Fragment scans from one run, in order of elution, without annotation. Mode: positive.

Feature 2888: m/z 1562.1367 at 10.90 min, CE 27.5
184.0738 / 999; 225.4621 / 93; 225.6646 / 72; 356.2701 / 88; 599.2626 / 79; 937.9305 / 89; 1024.5935 / 96; 1060.6429 / 92

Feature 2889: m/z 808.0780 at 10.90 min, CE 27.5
81.0702 / 32; 86.0966 / 278; 91.9522 / 306; 135.1173 / 30; 146.9823 / 999; 184.0741 / 493; 185.0769 / 40; 265.2551 / 50; 467.2540 / 39; 507.7780 / 41; 603.5363 / 211; 625.5192 / 420; 626.7260 / 30; 749.5096 / 81

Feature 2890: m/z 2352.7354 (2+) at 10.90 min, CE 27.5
400.8702 / 391; 421.8360 / 424; 432.9718 / 372; 507.8523 / 598; 599.5102 / 714; 631.7725 / 397; 649.5211 / 806; 782.5746 / 921; 832.5895 / 999; 839.4066 / 386; 924.6572 / 469; 938.6737 / 506; 2017.2346 / 495; 3230.0112 / 522

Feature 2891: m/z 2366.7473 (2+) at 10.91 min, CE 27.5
401.6410 / 308; 402.2778 / 317; 507.9223 / 495; 549.3112 / 322; 649.5204 / 999; 650.5214 / 454; 723.5045 / 355; 773.5025 / 388; 782.5612 / 547; 832.5865 / 572; 833.5860 / 537; 3956.9270 / 418; 4363.8433 / 448

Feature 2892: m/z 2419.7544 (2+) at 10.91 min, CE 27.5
350.8745 / 159; 369.9528 / 159; 649.5192 / 820; 650.5242 / 496; 773.5138 / 671; 774.5206 / 454; 782.5714 / 316; 810.6091 / 376; 832.5942 / 999; 833.5901 / 382; 834.5987 / 284; 902.1719 / 181; 1045.7495 / 213; 1817.0621 / 221

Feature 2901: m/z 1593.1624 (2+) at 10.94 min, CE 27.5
577.5213 / 222; 578.5247 / 126; 599.5029 / 713; 600.5062 / 354; 649.5184 / 999; 650.5217 / 798; 723.4971 / 582; 724.4988 / 338; 773.5119 / 647; 774.5117 / 394; 782.5692 / 816; 783.5729 / 544; 832.5862 / 620; 833.5883 / 550

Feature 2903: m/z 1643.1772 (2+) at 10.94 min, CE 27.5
341.3056 / 40; 489.2389 / 33; 627.5369 / 75; 628.5396 / 42; 649.5190 / 999; 650.5222 / 539; 773.5119 / 555; 774.5151 / 336; 832.5852 / 634; 833.5887 / 445

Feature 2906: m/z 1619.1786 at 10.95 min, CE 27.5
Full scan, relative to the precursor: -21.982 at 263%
146.9823 / 318; 184.0739 / 999; 198.0897 / 77; 625.5176 / 170; 626.5203 / 75; 649.5193 / 449; 650.5222 / 359; 651.5245 / 68; 749.5117 / 75; 773.5131 / 170; 774.5139 / 105; 808.5817 / 55; 832.5856 / 115; 833.5869 / 105

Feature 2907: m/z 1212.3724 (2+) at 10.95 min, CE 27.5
577.5206 / 94; 599.5042 / 323; 600.5118 / 66; 627.5417 / 78; 649.5191 / 999; 650.5234 / 323; 723.4949 / 231; 724.5049 / 59; 773.5130 / 476; 774.5134 / 139; 782.5708 / 245; 783.5779 / 78; 832.5825 / 459; 833.5881 / 167

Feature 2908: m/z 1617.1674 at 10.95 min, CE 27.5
146.9822 / 374; 184.0736 / 58; 198.0894 / 74; 419.0092 / 41; 577.5237 / 94; 599.5019 / 205; 627.5411 / 57; 649.5171 / 999; 650.5232 / 104; 723.4933 / 89; 773.5106 / 326; 774.5192 / 97; 782.5652 / 89; 832.5854 / 297

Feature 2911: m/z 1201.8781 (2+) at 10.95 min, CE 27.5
184.0741 / 999; 347.3742 / 137; 386.0023 / 138; 496.5768 / 164; 599.5015 / 234; 649.5195 / 552; 650.5174 / 226; 702.3096 / 159; 723.5056 / 250; 773.5159 / 287; 774.5106 / 213; 783.5796 / 200; 832.5838 / 184; 833.5831 / 266

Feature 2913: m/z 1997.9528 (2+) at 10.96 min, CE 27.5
599.5014 / 364; 627.5356 / 122; 649.5195 / 999; 650.5244 / 320; 723.4948 / 327; 773.5120 / 867; 774.5121 / 212; 782.5682 / 596; 783.5672 / 147; 832.5869 / 891; 833.5880 / 293; 957.9504 / 91; 1282.7960 / 94; 1836.7041 / 103

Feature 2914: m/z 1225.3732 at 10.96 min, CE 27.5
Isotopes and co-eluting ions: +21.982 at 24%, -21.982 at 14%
86.0967 / 322; 91.9476 / 98; 91.9538 / 228; 146.9823 / 746; 341.3057 / 80; 603.5347 / 129; 625.5194 / 329; 649.5196 / 999; 650.5202 / 75; 749.5047 / 156; 773.5059 / 349; 774.5026 / 78; 808.5815 / 109; 832.5749 / 193

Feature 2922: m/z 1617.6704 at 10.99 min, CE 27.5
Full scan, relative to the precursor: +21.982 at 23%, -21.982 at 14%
146.9823 / 316; 198.0888 / 57; 577.5219 / 61; 599.5029 / 188; 627.5326 / 78; 649.4099 / 53; 649.5186 / 999; 650.5182 / 242; 723.4977 / 79; 773.5114 / 387; 774.5072 / 58; 782.5728 / 110; 832.5911 / 225; 833.5892 / 54

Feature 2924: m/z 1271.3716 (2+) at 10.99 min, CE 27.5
341.3067 / 49; 489.2382 / 32; 627.5363 / 82; 649.5191 / 999; 650.5228 / 292; 773.5123 / 548; 774.5146 / 149; 832.5842 / 607; 833.5914 / 197

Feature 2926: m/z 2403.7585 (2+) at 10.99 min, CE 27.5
599.5051 / 263; 649.5197 / 962; 650.5260 / 459; 686.5797 / 117; 723.4971 / 242; 732.7645 / 119; 773.5101 / 628; 774.5143 / 400; 782.5659 / 498; 783.5772 / 232; 832.5814 / 999; 833.5903 / 655; 2686.0083 / 151; 3493.8655 / 154

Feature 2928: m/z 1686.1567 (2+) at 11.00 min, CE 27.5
427.9329 / 71; 459.2018 / 62; 554.7513 / 67; 625.5245 / 76; 630.4268 / 70; 649.5157 / 999; 650.5229 / 378; 773.5151 / 596; 774.5187 / 279; 782.5762 / 98; 808.5880 / 140; 832.5843 / 683; 833.5894 / 284; 834.5914 / 110

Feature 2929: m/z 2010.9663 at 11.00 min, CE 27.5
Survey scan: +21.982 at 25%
146.9826 / 245; 184.0741 / 324; 599.5089 / 105; 625.5198 / 134; 649.5168 / 999; 650.5185 / 276; 651.5340 / 85; 723.5010 / 124; 773.5114 / 304; 774.5217 / 138; 782.5800 / 108; 808.5849 / 92; 832.5842 / 330; 833.5867 / 138

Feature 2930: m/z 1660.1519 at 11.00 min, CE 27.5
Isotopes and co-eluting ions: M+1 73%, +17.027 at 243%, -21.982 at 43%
121.9819 / 62; 146.9817 / 413; 184.0728 / 117; 348.0138 / 121; 507.3420 / 191; 599.5047 / 333; 649.5190 / 999; 723.5045 / 217; 773.5204 / 427; 832.5847 / 341; 926.5404 / 160; 1259.1956 / 146; 1443.6132 / 158

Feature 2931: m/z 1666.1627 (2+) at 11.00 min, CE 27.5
625.5240 / 100; 627.5356 / 69; 649.5182 / 999; 650.5238 / 480; 651.5293 / 103; 673.5211 / 68; 744.0681 / 65; 773.5101 / 602; 774.5134 / 250; 832.5847 / 658; 833.5899 / 325; 834.5966 / 112

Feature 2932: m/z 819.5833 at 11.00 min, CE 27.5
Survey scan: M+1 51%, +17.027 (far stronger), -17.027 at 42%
86.0098 / 163; 91.9492 / 484; 91.9551 / 337; 184.0737 / 999; 205.0143 / 196; 264.9434 / 221; 433.9649 / 212; 668.8444 / 224

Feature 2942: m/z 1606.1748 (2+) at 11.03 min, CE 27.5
470.2064 / 181; 599.5023 / 265; 649.5200 / 999; 650.5209 / 350; 674.8358 / 159; 773.5131 / 504; 774.5215 / 244; 780.8372 / 175; 782.5688 / 396; 808.5831 / 223; 832.5792 / 697; 833.5907 / 367; 2239.6350 / 210; 3080.9822 / 209

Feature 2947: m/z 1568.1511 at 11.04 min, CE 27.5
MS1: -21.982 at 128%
134.4327 / 72; 146.9819 / 248; 168.7480 / 81; 184.0740 / 999; 243.4349 / 101; 283.0577 / 121; 493.2654 / 135; 540.1052 / 124; 704.1495 / 150; 1423.4716 / 187

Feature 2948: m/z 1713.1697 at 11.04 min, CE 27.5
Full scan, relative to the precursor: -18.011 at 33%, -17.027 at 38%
146.9817 / 376; 240.5378 / 105; 449.6750 / 117; 649.5217 / 999; 650.5218 / 876; 651.5289 / 411; 761.2275 / 120; 773.5142 / 473; 774.5162 / 601; 775.5229 / 378; 776.5220 / 165; 832.5827 / 301; 833.5935 / 420; 834.5942 / 200

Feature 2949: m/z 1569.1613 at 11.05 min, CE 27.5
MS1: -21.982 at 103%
141.4829 / 58; 146.9823 / 130; 184.0742 / 999; 205.8491 / 60; 207.8894 / 62; 208.9542 / 63; 219.2849 / 62; 236.0380 / 67; 355.3661 / 66; 390.1983 / 93; 1122.9331 / 117; 1515.5669 / 109

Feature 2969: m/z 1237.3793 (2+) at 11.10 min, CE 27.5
341.3061 / 41; 489.2381 / 37; 627.5356 / 73; 649.5190 / 999; 650.5220 / 347; 773.5115 / 517; 774.5151 / 183; 832.5852 / 472; 833.5887 / 178

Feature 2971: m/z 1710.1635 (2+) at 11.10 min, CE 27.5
243.8122 / 37; 300.6783 / 36; 382.6063 / 38; 649.5182 / 969; 773.5126 / 635; 832.5859 / 999; 1225.0264 / 58

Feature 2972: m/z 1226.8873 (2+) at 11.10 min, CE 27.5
184.0736 / 426; 625.5203 / 304; 626.5228 / 239; 649.5181 / 999; 650.5216 / 777; 651.5291 / 198; 749.5158 / 198; 750.5153 / 169; 773.5126 / 571; 774.5159 / 316; 808.5841 / 185; 832.5803 / 470; 833.5881 / 348; 834.5894 / 185

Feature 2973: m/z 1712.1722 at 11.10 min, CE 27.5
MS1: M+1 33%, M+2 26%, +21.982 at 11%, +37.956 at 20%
146.9818 / 355; 187.6184 / 82; 192.4868 / 87; 237.1273 / 93; 315.4001 / 87; 414.8762 / 87; 649.5212 / 999; 650.5231 / 884; 651.5348 / 248; 773.5074 / 459; 774.5203 / 365; 832.5924 / 351; 833.5952 / 272; 1364.6753 / 159

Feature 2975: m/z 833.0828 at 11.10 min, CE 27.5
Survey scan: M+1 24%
71.0859 / 38; 83.0859 / 31; 86.0967 / 400; 91.9525 / 137; 95.0861 / 44; 146.9823 / 999; 341.3051 / 91; 489.2415 / 46; 627.5341 / 75; 649.5186 / 889; 650.5222 / 182; 773.5098 / 118

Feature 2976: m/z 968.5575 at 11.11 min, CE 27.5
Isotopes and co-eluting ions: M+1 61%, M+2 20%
68.1010 / 45; 86.0968 / 224; 91.9480 / 191; 91.9545 / 245; 101.0926 / 60; 146.9823 / 427; 341.3071 / 101; 627.5337 / 105; 649.5173 / 999; 773.5118 / 339; 832.5896 / 247

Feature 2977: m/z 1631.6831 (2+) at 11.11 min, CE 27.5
404.9259 / 84; 625.5170 / 183; 649.5200 / 999; 650.5238 / 485; 651.5267 / 179; 749.5223 / 105; 773.5186 / 541; 774.5099 / 254; 808.5878 / 231; 832.5875 / 787; 833.5864 / 414; 834.5981 / 130; 1006.0677 / 114; 1060.8779 / 99

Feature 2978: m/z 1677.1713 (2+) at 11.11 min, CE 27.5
557.7574 / 97; 629.5532 / 149; 649.5177 / 999; 650.5224 / 424; 773.5134 / 550; 774.5131 / 347; 808.5775 / 120; 831.3156 / 134; 832.5838 / 850; 833.5909 / 420; 870.2839 / 123; 928.1394 / 116; 1312.1301 / 119; 1739.6201 / 121

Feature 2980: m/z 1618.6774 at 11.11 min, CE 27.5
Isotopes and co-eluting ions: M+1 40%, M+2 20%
146.9823 / 593; 184.0740 / 48; 198.0897 / 65; 603.5388 / 194; 625.5182 / 579; 627.5381 / 87; 649.5189 / 999; 650.5255 / 141; 749.5109 / 299; 773.5093 / 401; 774.5187 / 77; 808.5848 / 311; 832.5856 / 308; 833.5995 / 55

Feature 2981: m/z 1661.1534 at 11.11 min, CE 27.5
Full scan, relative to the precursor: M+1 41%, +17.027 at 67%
139.5865 / 141; 146.9819 / 560; 184.0737 / 198; 357.9863 / 165; 401.4336 / 200; 507.6956 / 352; 507.7624 / 290; 625.5213 / 293; 649.5203 / 999; 650.5249 / 412

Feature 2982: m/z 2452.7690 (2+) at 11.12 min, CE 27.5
400.9892 / 154; 484.9151 / 156; 643.9106 / 190; 649.5187 / 760; 650.5224 / 208; 773.5094 / 562; 832.5891 / 999; 987.2928 / 202; 4339.1997 / 264

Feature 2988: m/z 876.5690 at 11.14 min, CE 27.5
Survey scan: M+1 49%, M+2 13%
86.0967 / 390; 91.9527 / 57; 146.9823 / 999; 465.2417 / 30; 603.5356 / 277; 625.5189 / 902; 749.5125 / 375; 808.5855 / 315

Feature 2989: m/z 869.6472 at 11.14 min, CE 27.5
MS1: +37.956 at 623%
91.9483 / 999; 91.9550 / 717; 146.9819 / 305; 184.0741 / 521; 436.7029 / 202; 516.5822 / 198

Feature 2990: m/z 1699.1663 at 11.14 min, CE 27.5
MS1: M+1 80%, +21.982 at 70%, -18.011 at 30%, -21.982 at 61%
146.9822 / 286; 184.0743 / 999; 603.5411 / 84; 625.5156 / 303; 626.5256 / 215; 649.5181 / 210; 749.5214 / 185; 750.5176 / 149; 762.5278 / 77; 808.5782 / 98; 809.5964 / 89; 1024.7252 / 83; 1074.2766 / 79; 1199.0028 / 80

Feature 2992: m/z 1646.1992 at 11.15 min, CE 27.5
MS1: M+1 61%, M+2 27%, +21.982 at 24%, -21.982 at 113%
146.9821 / 391; 184.0737 / 999; 219.7942 / 68; 247.0295 / 83; 377.9492 / 84; 415.2159 / 82; 625.5197 / 179; 626.5188 / 107; 649.5200 / 118; 650.5237 / 275; 651.5347 / 200; 774.5056 / 108; 775.5329 / 133; 1080.8496 / 105

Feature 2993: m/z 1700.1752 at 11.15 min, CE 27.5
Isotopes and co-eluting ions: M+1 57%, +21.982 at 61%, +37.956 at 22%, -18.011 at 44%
138.5726 / 33; 146.9816 / 137; 150.8380 / 38; 179.8746 / 43; 183.7803 / 44; 184.0741 / 999; 406.3832 / 52; 625.5203 / 217; 626.5173 / 116; 649.5190 / 189; 656.7157 / 68; 808.5820 / 88

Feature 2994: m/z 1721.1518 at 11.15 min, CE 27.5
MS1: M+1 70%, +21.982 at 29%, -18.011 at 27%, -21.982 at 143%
124.7994 / 169; 133.6792 / 164; 146.9817 / 859; 199.6576 / 210; 271.6908 / 208; 625.5173 / 829; 626.5231 / 583; 636.2369 / 290; 649.5227 / 999; 749.5167 / 382; 773.5179 / 535; 808.5875 / 605; 832.5916 / 486; 906.0261 / 394

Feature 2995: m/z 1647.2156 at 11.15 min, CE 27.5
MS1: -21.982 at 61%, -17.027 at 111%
146.9816 / 274; 184.0742 / 999; 185.0781 / 75; 447.1823 / 75; 571.0870 / 98; 602.3243 / 81; 625.5150 / 355; 626.5308 / 111; 649.5217 / 208; 749.5188 / 126; 808.5894 / 188; 821.3209 / 99; 1405.3799 / 102; 1536.5500 / 101

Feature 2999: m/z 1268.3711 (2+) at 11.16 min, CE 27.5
214.2749 / 655; 421.5598 / 710; 625.5209 / 937; 724.3107 / 934; 892.3854 / 821; 2089.1411 / 999

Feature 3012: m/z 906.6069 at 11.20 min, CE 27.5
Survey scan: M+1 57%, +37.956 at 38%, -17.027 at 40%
70.7495 / 248; 72.6492 / 293; 91.9492 / 999; 92.8966 / 262; 96.7992 / 267; 140.3849 / 282; 178.7374 / 325; 303.9895 / 302

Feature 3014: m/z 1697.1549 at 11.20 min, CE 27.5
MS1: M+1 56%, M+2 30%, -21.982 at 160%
135.1676 / 109; 146.9817 / 494; 184.0731 / 269; 393.5881 / 222; 507.7175 / 315; 507.8351 / 170; 603.5367 / 243; 625.5200 / 999; 749.5164 / 471; 808.5859 / 631; 1456.2008 / 225

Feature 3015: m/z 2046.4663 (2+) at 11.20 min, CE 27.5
603.5373 / 313; 625.5150 / 737; 626.5197 / 362; 649.5187 / 454; 749.5144 / 535; 750.5190 / 188; 808.5914 / 999; 809.5934 / 411; 832.5868 / 470; 964.7834 / 166; 2698.5801 / 226

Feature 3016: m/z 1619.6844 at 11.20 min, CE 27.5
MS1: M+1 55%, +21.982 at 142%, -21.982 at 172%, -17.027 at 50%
146.9823 / 999; 184.0739 / 402; 603.5388 / 222; 625.5184 / 775; 626.5200 / 436; 649.5167 / 969; 650.5188 / 703; 749.5068 / 402; 750.5145 / 300; 773.5122 / 336; 774.5164 / 245; 808.5882 / 220; 809.5894 / 274; 833.5865 / 311

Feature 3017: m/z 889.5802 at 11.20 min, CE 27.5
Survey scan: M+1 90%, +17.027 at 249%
65.9544 / 229; 69.0496 / 201; 71.0384 / 201; 82.0925 / 222; 91.9500 / 999; 184.0738 / 247; 299.7541 / 259; 575.2964 / 249; 731.5610 / 243; 759.2522 / 243

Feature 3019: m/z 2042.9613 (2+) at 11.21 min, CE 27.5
303.9662 / 122; 625.5195 / 583; 626.5261 / 304; 679.7659 / 146; 749.5119 / 472; 750.5295 / 145; 808.5862 / 999; 809.5940 / 310; 2247.8086 / 165

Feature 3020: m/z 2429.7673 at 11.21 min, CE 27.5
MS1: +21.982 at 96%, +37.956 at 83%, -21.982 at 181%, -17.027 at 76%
198.0892 / 259; 493.6147 / 214; 603.5405 / 228; 608.3588 / 200; 625.5200 / 999; 626.5208 / 646; 749.5167 / 689; 750.5179 / 246; 808.5872 / 743; 809.5927 / 567; 988.0859 / 226; 1049.5623 / 223; 1065.7762 / 236; 1819.5593 / 225

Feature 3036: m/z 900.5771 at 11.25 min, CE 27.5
81.9870 / 393; 86.0967 / 381; 91.9484 / 820; 91.9544 / 669; 110.0578 / 345; 245.8347 / 410; 298.0156 / 550; 502.3302 / 999; 649.5109 / 545

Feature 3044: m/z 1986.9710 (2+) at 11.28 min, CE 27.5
603.5360 / 137; 604.5395 / 40; 625.5185 / 678; 626.5222 / 187; 749.5117 / 579; 750.5151 / 175; 800.6191 / 32; 808.5849 / 999; 809.5886 / 319; 810.5922 / 37; 1594.1840 / 65; 1595.1837 / 53

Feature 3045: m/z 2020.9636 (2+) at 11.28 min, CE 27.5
603.5356 / 123; 604.5371 / 35; 625.5187 / 538; 626.5214 / 161; 749.5119 / 548; 750.5148 / 150; 800.6240 / 42; 808.5851 / 999; 809.5880 / 293; 810.5995 / 39; 1594.1833 / 78; 1595.1903 / 72

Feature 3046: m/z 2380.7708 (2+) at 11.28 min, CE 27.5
603.5372 / 118; 625.5189 / 543; 626.5218 / 116; 749.5121 / 506; 750.5154 / 129; 800.6166 / 38; 808.5854 / 999; 809.5888 / 248; 1594.1841 / 96; 1595.1862 / 54

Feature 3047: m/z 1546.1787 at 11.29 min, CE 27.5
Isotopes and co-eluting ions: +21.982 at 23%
184.0740 / 999; 786.6018 / 33

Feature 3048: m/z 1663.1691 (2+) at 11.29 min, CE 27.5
465.2400 / 40; 603.5382 / 147; 604.5429 / 83; 625.5195 / 645; 626.5234 / 354; 749.5114 / 572; 750.5157 / 274; 808.5856 / 999; 809.5859 / 557; 1595.1803 / 80; 1995.1473 / 50; 2609.4153 / 43; 2988.6516 / 47; 3100.0508 / 45

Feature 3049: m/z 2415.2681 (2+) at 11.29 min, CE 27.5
603.5387 / 109; 625.5184 / 520; 626.5248 / 162; 749.5128 / 479; 750.5165 / 145; 800.6215 / 46; 808.5854 / 999; 809.5888 / 401; 810.5932 / 63; 1594.1743 / 132; 1595.1733 / 80; 1596.2169 / 38; 4351.3311 / 30

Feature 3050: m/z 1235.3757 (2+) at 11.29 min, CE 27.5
198.0889 / 59; 465.2415 / 83; 603.5381 / 238; 604.5410 / 184; 625.5209 / 977; 626.5229 / 571; 627.5258 / 142; 749.5123 / 813; 750.5162 / 443; 808.5861 / 999; 809.5884 / 696; 810.6025 / 114; 1399.6403 / 57; 1683.7136 / 59

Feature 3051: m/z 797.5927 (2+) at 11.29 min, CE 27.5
184.0740 / 999; 185.0773 / 120; 209.1216 / 33; 228.8325 / 31; 287.4657 / 34; 308.9439 / 31; 502.3315 / 84; 507.6404 / 47; 507.7138 / 59; 507.8325 / 39; 656.4529 / 44

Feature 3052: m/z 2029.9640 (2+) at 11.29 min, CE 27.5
407.0144 / 50; 413.4430 / 56; 423.7950 / 52; 603.5365 / 140; 625.5197 / 556; 626.5235 / 240; 649.5214 / 93; 674.6046 / 54; 749.5110 / 560; 750.5192 / 207; 800.6212 / 72; 808.5853 / 999; 809.5872 / 341; 1594.1537 / 84

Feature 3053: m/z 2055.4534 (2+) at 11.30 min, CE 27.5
603.5402 / 133; 625.5181 / 528; 626.5247 / 107; 749.5092 / 492; 808.5854 / 999; 809.5908 / 205; 992.1727 / 77; 1324.3038 / 90; 1457.6134 / 73; 1594.1809 / 155; 1950.3423 / 96; 2230.8789 / 102; 2884.8542 / 87; 3601.3484 / 99

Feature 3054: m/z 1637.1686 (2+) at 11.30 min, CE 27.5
440.3624 / 78; 603.5409 / 210; 625.5214 / 713; 626.5263 / 240; 749.5102 / 539; 750.5217 / 115; 769.4652 / 105; 808.5859 / 999; 809.5920 / 360; 826.1472 / 92; 1307.1489 / 104

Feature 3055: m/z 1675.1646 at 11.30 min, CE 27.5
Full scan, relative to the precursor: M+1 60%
146.9821 / 252; 184.0740 / 999; 374.3800 / 132; 408.3295 / 119; 519.9888 / 149; 625.5225 / 238; 749.5096 / 208; 774.1177 / 140; 808.5828 / 259

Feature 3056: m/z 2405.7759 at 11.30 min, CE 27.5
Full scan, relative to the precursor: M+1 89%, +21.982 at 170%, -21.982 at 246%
198.0901 / 170; 603.5400 / 269; 604.5398 / 198; 625.5191 / 999; 626.5253 / 453; 649.5221 / 251; 749.5110 / 628; 750.5192 / 232; 808.5867 / 742; 809.5891 / 384; 810.5901 / 97; 833.5958 / 94; 1042.2354 / 95; 2131.1626 / 102

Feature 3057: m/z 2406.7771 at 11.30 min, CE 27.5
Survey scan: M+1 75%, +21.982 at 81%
184.0741 / 222; 198.0894 / 200; 603.5400 / 234; 625.5161 / 957; 626.5264 / 419; 649.5199 / 202; 651.5340 / 217; 749.5120 / 510; 750.5117 / 352; 808.5842 / 999; 809.5911 / 561; 1108.6746 / 148; 1898.8419 / 167; 2397.7886 / 174

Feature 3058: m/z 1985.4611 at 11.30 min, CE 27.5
146.9823 / 283; 184.0735 / 434; 198.0896 / 570; 502.3311 / 999; 506.3634 / 750; 603.5391 / 466; 625.5150 / 461; 669.5779 / 306; 749.5109 / 506; 806.0756 / 415; 808.5841 / 688; 819.9868 / 299; 1198.8889 / 776; 1662.9805 / 374

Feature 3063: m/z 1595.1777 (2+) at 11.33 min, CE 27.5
465.2383 / 33; 603.5364 / 199; 604.5398 / 113; 625.5188 / 927; 626.5221 / 483; 749.5118 / 699; 750.5150 / 415; 808.5850 / 999; 809.5883 / 658; 810.5933 / 44; 1595.1927 / 37

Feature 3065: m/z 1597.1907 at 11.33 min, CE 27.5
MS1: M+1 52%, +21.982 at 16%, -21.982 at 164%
146.9822 / 231; 184.0739 / 999; 185.0772 / 57; 603.5354 / 56; 604.5417 / 62; 625.5179 / 164; 626.5219 / 214; 627.5272 / 124; 749.5100 / 81; 750.5164 / 104; 751.5176 / 77; 808.5868 / 59; 809.5876 / 91; 810.5956 / 91

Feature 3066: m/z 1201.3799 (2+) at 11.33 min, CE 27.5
465.2380 / 36; 603.5367 / 250; 604.5410 / 74; 625.5188 / 999; 626.5222 / 337; 749.5122 / 654; 750.5153 / 227; 808.5852 / 769; 809.5878 / 293

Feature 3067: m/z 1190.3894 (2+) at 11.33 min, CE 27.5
184.0739 / 999; 185.0768 / 36; 502.3278 / 50; 603.5387 / 59; 625.5173 / 290; 626.5252 / 77; 749.5120 / 196; 750.5161 / 84; 786.6073 / 91; 787.5993 / 39; 808.5870 / 188; 809.5899 / 85; 1338.3573 / 31

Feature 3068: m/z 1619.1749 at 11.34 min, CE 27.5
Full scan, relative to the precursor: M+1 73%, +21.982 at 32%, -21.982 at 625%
146.9823 / 917; 507.6580 / 243; 603.5377 / 236; 625.5157 / 999; 626.5204 / 496; 649.5209 / 928; 650.5238 / 636; 749.5133 / 448; 750.5089 / 225; 773.5179 / 336; 774.5184 / 305; 808.5865 / 343; 809.5952 / 264; 833.5945 / 256

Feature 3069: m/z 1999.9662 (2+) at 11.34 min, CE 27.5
603.5378 / 198; 625.5186 / 822; 626.5212 / 225; 649.5187 / 229; 749.5110 / 606; 750.5146 / 166; 773.5068 / 127; 774.5131 / 50; 808.5856 / 999; 809.5885 / 363; 832.5842 / 193; 833.5898 / 98; 1594.1550 / 53; 1595.1827 / 75

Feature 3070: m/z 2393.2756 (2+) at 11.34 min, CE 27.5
603.5391 / 114; 625.5186 / 689; 626.5214 / 166; 649.5199 / 136; 749.5117 / 536; 750.5156 / 158; 773.5131 / 117; 808.5856 / 999; 809.5865 / 350; 832.5917 / 144; 833.5981 / 63; 1594.1831 / 77; 1595.1887 / 70; 3126.7644 / 62

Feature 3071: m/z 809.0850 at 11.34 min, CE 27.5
81.0701 / 44; 86.0967 / 308; 91.9533 / 46; 95.0861 / 47; 146.9823 / 999; 465.2397 / 33; 603.5364 / 178; 625.5184 / 424; 626.5262 / 40; 749.5122 / 89

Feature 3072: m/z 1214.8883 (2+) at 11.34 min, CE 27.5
603.5366 / 230; 625.5199 / 999; 626.5222 / 531; 649.5212 / 299; 650.5267 / 302; 651.5316 / 464; 749.5150 / 608; 750.5161 / 321; 773.5208 / 205; 775.5316 / 299; 808.5818 / 767; 809.5875 / 534; 810.5982 / 189; 834.6042 / 231

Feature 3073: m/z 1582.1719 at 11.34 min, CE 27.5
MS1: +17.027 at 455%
146.9822 / 754; 184.0739 / 910; 390.8683 / 176; 428.6816 / 204; 599.4998 / 285; 603.5368 / 278; 625.5176 / 999; 626.5272 / 257; 749.5130 / 657; 783.5797 / 205; 808.5843 / 448; 809.5977 / 270; 1252.9918 / 241; 1542.8993 / 229

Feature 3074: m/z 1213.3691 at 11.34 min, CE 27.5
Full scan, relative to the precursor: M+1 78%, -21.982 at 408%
86.0968 / 272; 91.9529 / 455; 133.1291 / 109; 146.9820 / 999; 248.8035 / 113; 603.5362 / 202; 618.3754 / 148; 625.5211 / 709; 649.5146 / 496; 749.5023 / 377; 779.5024 / 136; 808.5821 / 225

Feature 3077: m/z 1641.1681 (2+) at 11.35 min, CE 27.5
603.5378 / 167; 615.1724 / 139; 625.5195 / 999; 626.5222 / 286; 674.1848 / 142; 749.5134 / 681; 750.5169 / 419; 773.5114 / 164; 808.5866 / 995; 809.5970 / 571; 810.5845 / 239; 832.5784 / 180; 1689.8019 / 146; 1872.7437 / 166

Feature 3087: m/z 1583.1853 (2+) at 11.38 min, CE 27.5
502.3324 / 295; 506.3612 / 104; 603.5366 / 249; 604.5399 / 80; 625.5186 / 785; 626.5209 / 284; 749.5096 / 633; 750.5153 / 247; 786.6022 / 415; 787.6101 / 225; 800.6167 / 85; 808.5855 / 999; 809.5895 / 460; 810.5860 / 120

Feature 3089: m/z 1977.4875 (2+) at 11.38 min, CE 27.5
502.3298 / 62; 603.5376 / 144; 604.5432 / 68; 625.5187 / 649; 626.5199 / 192; 749.5127 / 536; 750.5229 / 224; 786.6018 / 352; 787.6081 / 177; 808.5851 / 999; 809.5880 / 467; 810.5880 / 94; 1594.2041 / 61; 1596.1755 / 59

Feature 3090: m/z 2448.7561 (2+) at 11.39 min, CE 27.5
367.7497 / 74; 372.3787 / 58; 507.8279 / 90; 528.4708 / 72; 625.5201 / 516; 626.2445 / 78; 626.5203 / 209; 749.5064 / 471; 750.5202 / 140; 808.5837 / 999; 809.5963 / 283; 1426.0725 / 91; 3198.7031 / 102; 3492.8699 / 107

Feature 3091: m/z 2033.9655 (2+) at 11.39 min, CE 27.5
603.5455 / 95; 604.5405 / 87; 625.5198 / 702; 626.5237 / 208; 649.5165 / 98; 749.5115 / 681; 750.5170 / 195; 808.5853 / 999; 809.5863 / 453; 810.5883 / 94; 832.5919 / 118; 833.6010 / 88; 1072.1256 / 93; 3118.5085 / 97

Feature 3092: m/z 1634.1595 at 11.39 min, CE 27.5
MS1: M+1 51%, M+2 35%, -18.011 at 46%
127.2477 / 137; 135.4644 / 144; 144.5473 / 152; 145.9823 / 172; 146.9816 / 359; 184.0737 / 999; 198.0891 / 190; 262.0679 / 229; 305.8211 / 213; 507.7109 / 385; 625.5201 / 478; 749.5222 / 311; 801.0898 / 335; 808.5953 / 367

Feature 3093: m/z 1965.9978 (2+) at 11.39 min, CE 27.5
507.8305 / 248; 625.5209 / 453; 749.5150 / 312; 786.6036 / 999; 787.6052 / 423; 805.2868 / 192; 808.5836 / 436; 1102.7484 / 176; 1145.1746 / 235; 1316.1929 / 202; 1328.0531 / 185; 1522.7305 / 188; 1572.2134 / 195; 3359.9985 / 229

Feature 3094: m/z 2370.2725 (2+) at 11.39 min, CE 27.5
511.5919 / 168; 520.8183 / 131; 625.5214 / 594; 626.5245 / 240; 749.5165 / 564; 786.5974 / 248; 808.5886 / 999; 809.5887 / 481; 810.5936 / 240; 995.0165 / 180; 2111.2002 / 209; 4190.4546 / 218; 4304.4346 / 268

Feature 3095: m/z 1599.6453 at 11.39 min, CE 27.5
146.9817 / 84; 184.0739 / 999; 185.0773 / 103; 198.0896 / 31; 507.7792 / 36; 625.5223 / 85; 626.5255 / 86; 749.5155 / 33; 808.5940 / 39; 809.5841 / 34

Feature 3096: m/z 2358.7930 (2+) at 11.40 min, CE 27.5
324.8538 / 273; 507.8625 / 449; 625.5223 / 554; 722.5961 / 305; 749.5047 / 322; 786.6094 / 999; 808.5844 / 787; 809.5976 / 369; 941.4041 / 327; 1240.6298 / 312

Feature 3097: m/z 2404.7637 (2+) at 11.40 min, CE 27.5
415.0823 / 159; 469.8695 / 148; 544.9342 / 221; 625.5214 / 579; 626.5299 / 159; 649.5263 / 235; 727.6708 / 162; 749.5125 / 779; 750.5253 / 201; 808.5892 / 999; 809.5894 / 436; 832.5885 / 230; 1389.7091 / 204; 2419.2756 / 196

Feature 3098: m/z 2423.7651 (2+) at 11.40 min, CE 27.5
385.2676 / 154; 537.8220 / 218; 625.5237 / 634; 749.5170 / 469; 808.5867 / 999; 809.5895 / 372; 810.5956 / 224; 814.4637 / 207; 1247.6781 / 246; 1747.1310 / 239; 4845.7480 / 321

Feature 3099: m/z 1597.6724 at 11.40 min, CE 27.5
146.9822 / 284; 184.0739 / 999; 185.0778 / 56; 603.5352 / 62; 604.5378 / 82; 625.5178 / 186; 626.5222 / 244; 627.5242 / 153; 749.5084 / 85; 750.5151 / 133; 751.5215 / 107; 808.5920 / 70; 809.5889 / 134; 810.5943 / 104

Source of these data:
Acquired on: Thermo Q Exactive Orbitrap
Study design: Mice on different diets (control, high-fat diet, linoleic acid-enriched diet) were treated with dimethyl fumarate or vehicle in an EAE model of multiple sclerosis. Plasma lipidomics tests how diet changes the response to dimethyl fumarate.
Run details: run type: pooled QC; material: Blood (plasma); chromatography: Reversed phase; Thermo Acclaim C30 (150 x 2.1mm,3um)
Study: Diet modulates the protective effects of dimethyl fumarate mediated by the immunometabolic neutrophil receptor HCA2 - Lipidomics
